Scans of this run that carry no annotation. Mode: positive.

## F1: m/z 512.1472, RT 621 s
91.0574 : 397; 344.9766 : 611; 359.0285 : 47; 361.1083 : 279
379.1196 : 316; 415.0366 : 999; 417.0346 : 51; 431.0677 : 63
433.0464 : 76; 443.1503 : 170; 461.1609 : 348; 471.1452 : 622
489.1571 : 125

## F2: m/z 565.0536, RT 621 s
91.0573 : 999; 93.0366 : 33; 109.0522 : 112; 114.0733 : 41
149.0450 : 249; 167.0553 : 739; 184.0730 : 82; 225.0420 : 32
282.2786 : 36; 310.3114 : 76; 460.9513 : 991; 478.9618 : 655
549.0211 : 141

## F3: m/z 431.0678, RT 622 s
91.0574 : 679; 133.0647 : 103; 326.9642 : 36; 344.9767 : 999
415.0367 : 195

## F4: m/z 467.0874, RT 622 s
91.0573 : 794; 114.0731 : 31; 167.0555 : 58; 223.0637 : 178
225.0430 : 229; 227.0222 : 104; 229.0014 : 132; 247.0124 : 48
268.9778 : 127; 283.0300 : 76; 285.0091 : 495; 299.0612 : 113
301.0402 : 85; 303.0197 : 78; 326.9632 : 40; 342.9972 : 44
344.9765 : 999; 357.0494 : 46; 359.0285 : 269; 409.1747 : 91
415.0366 : 660; 433.0468 : 66; 447.3470 : 37

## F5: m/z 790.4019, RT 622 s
83.0493 : 45; 175.0154 : 178; 231.0784 : 44; 275.0674 : 86
331.1301 : 999; 387.1931 : 933

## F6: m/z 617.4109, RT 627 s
161.0961 : 31; 184.0734 : 31; 195.0916 : 378; 203.1432 : 50
207.0919 : 119; 208.0996 : 339; 219.1745 : 568; 233.1543 : 35
240.0887 : 77; 311.1987 : 28; 367.2645 : 42; 423.3264 : 57
617.4106 : 999

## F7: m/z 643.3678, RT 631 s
91.0580 : 37; 107.0854 : 49; 119.0855 : 666; 135.0805 : 157
229.1621 : 999; 543.2246 : 41; 544.2337 : 124; 571.2571 : 62
585.2742 : 49; 587.2868 : 49; 613.3040 : 108

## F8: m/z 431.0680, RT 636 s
91.0573 : 844; 93.0367 : 31; 114.0733 : 32; 326.9637 : 36
344.9767 : 999; 415.0367 : 197

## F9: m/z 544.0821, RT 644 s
91.0573 : 999; 93.0366 : 40; 114.0733 : 34; 418.9963 : 30
458.9724 : 35; 475.0032 : 439; 491.0345 : 383; 493.0139 : 58

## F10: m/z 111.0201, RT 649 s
88.0043 : 999; 97.0095 : 529

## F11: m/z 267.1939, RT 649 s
79.0543 : 49; 81.0700 : 145; 83.0856 : 52; 85.0647 : 48
93.0700 : 75; 95.0856 : 184; 97.0647 : 50; 97.1011 : 54
101.0231 : 82; 105.0699 : 54; 107.0854 : 103; 109.0647 : 51
109.1011 : 122; 119.0855 : 58; 121.1010 : 63; 123.0805 : 64
123.1167 : 83; 133.0648 : 162; 133.1012 : 64; 135.1170 : 59
147.1169 : 88; 149.1325 : 47; 151.0756 : 49; 165.0913 : 81
203.1792 : 54; 221.1533 : 78; 249.1851 : 141; 267.1932 : 999

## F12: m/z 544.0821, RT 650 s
91.0573 : 999; 93.0366 : 32; 114.0732 : 37; 219.1744 : 134
418.9952 : 67; 458.9731 : 51; 475.0032 : 542; 491.0347 : 460
493.0137 : 69

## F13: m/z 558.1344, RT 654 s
89.0597 : 34; 91.0573 : 324; 149.0448 : 82; 167.0554 : 252
344.9766 : 30; 400.9839 : 120; 402.9637 : 70; 418.9952 : 999
489.0552 : 268

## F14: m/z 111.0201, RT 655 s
87.0042 : 31; 88.0043 : 999; 97.0095 : 565

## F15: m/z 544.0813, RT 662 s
91.0574 : 999; 93.0367 : 36; 114.0734 : 32; 417.0158 : 39
418.9944 : 71; 458.9698 : 47; 475.0035 : 500; 491.0350 : 384
493.0164 : 52

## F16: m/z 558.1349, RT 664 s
91.0574 : 488; 149.0449 : 77; 167.0555 : 230; 223.0638 : 311
225.0430 : 286; 227.0225 : 61; 268.9782 : 36; 283.0302 : 35
285.0092 : 149; 299.0611 : 159; 301.0403 : 56; 342.9974 : 48
344.9766 : 160; 357.0497 : 69; 359.0286 : 314; 400.9840 : 112
402.9641 : 52; 415.0371 : 159; 418.9954 : 999; 447.3466 : 32
489.0556 : 306

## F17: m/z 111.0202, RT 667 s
87.0042 : 39; 88.0043 : 999; 97.0096 : 553

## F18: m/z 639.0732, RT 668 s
91.0575 : 425; 149.0448 : 227; 167.0555 : 843; 239.0956 : 108
299.0610 : 47; 418.9974 : 213; 460.9521 : 85; 478.9590 : 41
518.9374 : 50; 534.8892 : 36; 534.9696 : 999; 536.9486 : 42
552.9797 : 228

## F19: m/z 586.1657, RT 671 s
91.0574 : 299; 149.0450 : 62; 167.0554 : 182; 223.0636 : 95
225.0434 : 50; 285.0089 : 37; 344.9764 : 125; 359.0296 : 40
400.9831 : 110; 402.9653 : 40; 415.0365 : 114; 418.9955 : 999
420.9946 : 66; 489.0555 : 448; 505.0873 : 62; 550.5198 : 47
568.5332 : 34

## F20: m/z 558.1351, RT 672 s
91.0574 : 439; 149.0450 : 75; 167.0555 : 222; 223.0638 : 247
225.0431 : 186; 227.0223 : 85; 229.0014 : 42; 268.9780 : 65
283.0302 : 38; 285.0093 : 237; 299.0611 : 97; 301.0405 : 85
303.0197 : 35; 344.9767 : 140; 357.0493 : 112; 359.0286 : 265
400.9840 : 105; 402.9641 : 53; 415.0371 : 121; 418.9954 : 999
447.3475 : 33; 489.0556 : 305; 505.0867 : 33

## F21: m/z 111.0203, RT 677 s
87.0041 : 46; 88.0043 : 999; 97.0096 : 616

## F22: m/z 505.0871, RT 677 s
91.0574 : 441; 149.0449 : 120; 156.0114 : 125; 167.0555 : 351
219.1745 : 119; 287.0172 : 119; 400.9842 : 109; 402.9642 : 172
418.9954 : 999; 489.0552 : 38

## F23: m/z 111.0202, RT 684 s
87.0042 : 45; 88.0043 : 999; 97.0096 : 569; 106.0148 : 31

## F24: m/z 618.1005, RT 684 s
91.0574 : 905; 149.0450 : 251; 167.0555 : 704; 223.0638 : 184
225.0429 : 153; 417.0162 : 34; 418.9943 : 35; 447.3472 : 31
460.9516 : 999; 478.9623 : 624; 491.0347 : 35; 549.0225 : 910
565.0573 : 71; 567.0356 : 33

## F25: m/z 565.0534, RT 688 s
91.0574 : 999; 93.0366 : 32; 114.0734 : 31; 149.0449 : 248
167.0555 : 757; 225.0431 : 32; 282.2784 : 37; 310.3095 : 39
344.9768 : 32; 447.3484 : 32; 460.9515 : 897; 478.9619 : 537
549.0215 : 138

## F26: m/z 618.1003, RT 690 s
91.0574 : 999; 93.0369 : 33; 114.0735 : 32; 149.0449 : 211
167.0556 : 664; 201.1122 : 65; 223.0642 : 131; 225.0431 : 164
320.2556 : 80; 321.2593 : 38; 344.9762 : 44; 418.9945 : 55
447.3492 : 53; 460.9515 : 935; 475.0042 : 65; 478.9619 : 585
491.0341 : 85; 549.0223 : 866; 565.0540 : 92; 567.0334 : 42

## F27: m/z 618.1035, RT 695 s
91.0574 : 999; 93.0369 : 36; 114.0733 : 37; 149.0451 : 171
167.0555 : 610; 223.0638 : 520; 225.0433 : 454; 227.0227 : 78
297.0820 : 33; 299.0611 : 360; 320.2569 : 59; 344.9771 : 160
346.9561 : 253; 361.0082 : 199; 400.9841 : 95; 402.9639 : 127
417.0161 : 669; 418.9956 : 783; 435.0262 : 70; 438.4292 : 50
447.3478 : 54; 460.9517 : 739; 475.0038 : 150; 478.9623 : 490
491.0349 : 167; 549.0225 : 763; 565.0515 : 87

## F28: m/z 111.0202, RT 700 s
87.0040 : 37; 88.0043 : 999; 97.0096 : 539

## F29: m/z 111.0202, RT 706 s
87.0041 : 45; 88.0043 : 999; 97.0096 : 580; 106.0148 : 31

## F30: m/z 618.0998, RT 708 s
91.0574 : 999; 93.0368 : 32; 114.0736 : 31; 149.0449 : 217
167.0555 : 778; 223.0638 : 145; 225.0434 : 150; 227.0230 : 38
344.9769 : 31; 438.4329 : 52; 447.3486 : 37; 460.9517 : 974
478.9622 : 610; 549.0222 : 903; 565.0547 : 81; 567.0331 : 37

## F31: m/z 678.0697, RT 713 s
89.0596 : 86; 91.0574 : 999; 93.0368 : 33; 133.0856 : 54
223.0646 : 89; 225.0430 : 254; 227.0225 : 53; 344.9777 : 42
460.9520 : 41; 520.9180 : 55; 534.9695 : 445; 536.9492 : 31
538.9295 : 37; 551.0028 : 129; 552.9810 : 54; 594.9395 : 42
608.9894 : 873; 625.0209 : 355; 643.0312 : 38

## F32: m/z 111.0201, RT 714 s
87.0041 : 31; 88.0043 : 999; 97.0096 : 526

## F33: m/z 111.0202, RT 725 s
87.0041 : 36; 88.0042 : 999; 97.0095 : 576

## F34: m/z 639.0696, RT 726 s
91.0574 : 445; 149.0449 : 324; 167.0555 : 976; 225.0433 : 35
239.0949 : 125; 299.0610 : 86; 402.9653 : 36; 418.9955 : 226
447.3463 : 37; 460.9514 : 86; 478.9618 : 46; 518.9390 : 82
534.9702 : 999; 536.9468 : 51; 552.9808 : 295; 623.0426 : 38

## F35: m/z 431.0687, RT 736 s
91.0574 : 780; 121.1011 : 39; 139.1117 : 93; 326.9650 : 33
344.9768 : 999; 415.0372 : 204

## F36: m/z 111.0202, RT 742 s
87.0041 : 42; 88.0043 : 999; 97.0096 : 544

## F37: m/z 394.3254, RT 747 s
85.0649 : 204; 85.1013 : 43; 87.0441 : 999; 89.0598 : 49
394.3294 : 356

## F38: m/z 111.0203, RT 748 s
87.0042 : 40; 88.0043 : 999; 97.0096 : 573

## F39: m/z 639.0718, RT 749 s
91.0574 : 503; 149.0449 : 336; 167.0555 : 999; 225.0434 : 35
239.0949 : 117; 299.0612 : 113; 402.9628 : 45; 418.9954 : 271
460.9518 : 94; 478.9630 : 52; 518.9383 : 89; 534.9703 : 973
536.9509 : 67; 552.9807 : 289; 623.0439 : 30

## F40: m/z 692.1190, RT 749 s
91.0574 : 448; 149.0449 : 277; 167.0555 : 951; 223.0637 : 72
225.0431 : 110; 239.0948 : 132; 299.0610 : 107; 359.0302 : 41
400.9855 : 32; 418.9955 : 250; 460.9513 : 94; 478.9624 : 63
518.9363 : 45; 534.9703 : 999; 552.9807 : 281; 623.0413 : 300

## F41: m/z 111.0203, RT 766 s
87.0042 : 31; 88.0044 : 999; 97.0096 : 551

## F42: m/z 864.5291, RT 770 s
83.0493 : 64; 147.1169 : 89; 228.2324 : 374; 239.0471 : 64
337.0236 : 336; 393.0868 : 172; 469.1186 : 130; 525.1809 : 411
581.2435 : 999; 637.3059 : 722

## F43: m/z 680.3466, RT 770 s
83.0493 : 71; 147.1171 : 160; 239.0467 : 70; 337.0237 : 418
393.0866 : 216; 439.2029 : 63; 469.1179 : 148; 495.2690 : 95
525.1805 : 496; 526.1834 : 54; 527.1873 : 84; 551.3274 : 52
581.2437 : 999; 582.2474 : 68; 583.2477 : 233; 607.3931 : 60
637.3060 : 760; 639.3112 : 156; 663.4581 : 49

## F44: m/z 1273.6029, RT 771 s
83.0493 : 78; 147.1169 : 99; 239.0469 : 57; 337.0235 : 373
393.0863 : 179; 469.1181 : 117; 525.1807 : 423; 581.2433 : 999
637.3060 : 736

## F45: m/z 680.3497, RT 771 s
83.0493 : 77; 147.1169 : 91; 239.0464 : 85; 327.0784 : 77
337.0238 : 396; 383.1407 : 191; 393.0872 : 174; 439.2038 : 337
469.1180 : 158; 495.2665 : 548; 525.1805 : 458; 527.1866 : 74
551.3298 : 272; 581.2436 : 999; 582.2439 : 61; 583.2515 : 211
607.3915 : 315; 637.3065 : 830; 637.4156 : 32; 639.3112 : 142
663.4514 : 170

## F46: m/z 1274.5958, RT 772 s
83.0492 : 114; 147.1169 : 79; 154.0225 : 48; 187.8208 : 53
239.0471 : 74; 279.7391 : 50; 337.0230 : 492; 393.0872 : 257
469.1213 : 115; 525.1781 : 419; 526.1853 : 198; 581.2433 : 999
582.2471 : 820; 584.9925 : 59; 637.3049 : 799; 638.3104 : 793
926.1798 : 66

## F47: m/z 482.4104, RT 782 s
89.0597 : 810; 133.0858 : 542; 177.1121 : 173; 195.1226 : 38
219.1744 : 999; 239.1487 : 33; 283.1746 : 492

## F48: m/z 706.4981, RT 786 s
184.0731 : 143; 327.0772 : 118; 383.1406 : 301; 439.2031 : 542
495.2658 : 999; 551.3281 : 561; 607.3914 : 588; 663.4535 : 354

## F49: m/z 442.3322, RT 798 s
105.0336 : 106; 109.1011 : 59; 298.1877 : 100; 299.1907 : 116
300.1947 : 109; 329.1989 : 38; 330.2027 : 31; 354.2509 : 241
355.2538 : 458; 356.2572 : 999; 442.3306 : 906

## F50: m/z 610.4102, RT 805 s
233.1538 : 41; 305.1153 : 140; 311.1610 : 34; 323.1640 : 78
361.1804 : 137; 406.1757 : 43; 407.1864 : 34; 417.2423 : 226
462.2412 : 122; 463.2474 : 115; 473.3081 : 37; 519.3109 : 999
575.3745 : 735

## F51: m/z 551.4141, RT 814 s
127.0752 : 107; 219.1745 : 441; 277.1781 : 103; 333.2421 : 999
477.2926 : 40
